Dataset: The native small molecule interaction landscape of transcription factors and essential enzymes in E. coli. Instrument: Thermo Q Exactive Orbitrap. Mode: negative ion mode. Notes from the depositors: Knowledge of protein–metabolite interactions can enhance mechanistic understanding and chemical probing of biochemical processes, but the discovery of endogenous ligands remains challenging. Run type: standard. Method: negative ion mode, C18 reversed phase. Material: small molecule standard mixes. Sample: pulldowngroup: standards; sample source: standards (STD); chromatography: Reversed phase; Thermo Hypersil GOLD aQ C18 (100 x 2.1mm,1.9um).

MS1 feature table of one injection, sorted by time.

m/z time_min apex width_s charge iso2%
167.020 0.45 1.9e5 5 - -
376.971 0.45 1.9e5 6 - -
378.882 0.45 1.7e5 25 - -
329.982 0.45 1.6e5 5 - -
219.018 0.45 1.5e5 7 - -
338.919 0.45 1.5e5 25 1 -
418.894 0.45 1.4e5 13 - -
354.896 0.45 1.4e5 25 - -
364.950 0.45 1.3e5 5 - -
403.982 0.45 1.3e5 5 - -
379.925 0.45 1.2e5 13 1 -
422.871 0.45 1.2e5 22 1 22
301.987 0.45 1.2e5 4 - -
197.031 0.46 9.7e5 4 - -
280.998 0.46 3.6e5 5 - -
225.061 0.46 3.1e5 3 - -
157.013 0.46 2.8e5 9 1 -
234.992 0.46 2.1e5 5 - -
151.039 0.46 1.7e5 6 - -
214.987 0.46 1.2e5 6 - -
343.124 0.48 6.2e6 4 1 2
377.085 0.48 4.8e6 4 1 29
387.114 0.48 3.4e6 4 1 -
341.109 0.48 2.3e6 4 1 -
161.044 0.48 1.6e6 4 - -
471.066 0.48 1.1e6 4 1 -
379.101 0.48 1.0e6 3 - -
179.055 0.48 8.5e5 4 - -
389.130 0.48 7.2e5 4 - -
427.076 0.48 5.9e5 4 - -
305.019 0.48 5.5e5 5 - -
404.104 0.48 4.6e5 3 - -
425.061 0.48 4.4e5 4 - -
166.014 0.48 4.0e5 16 1 -
409.083 0.48 3.9e5 4 - -
555.019 0.48 3.9e5 4 - -
335.030 0.48 3.6e5 5 - -
169.013 0.48 3.3e5 22 1 -
558.185 0.48 3.1e5 3 - -
473.083 0.48 3.0e5 4 - -
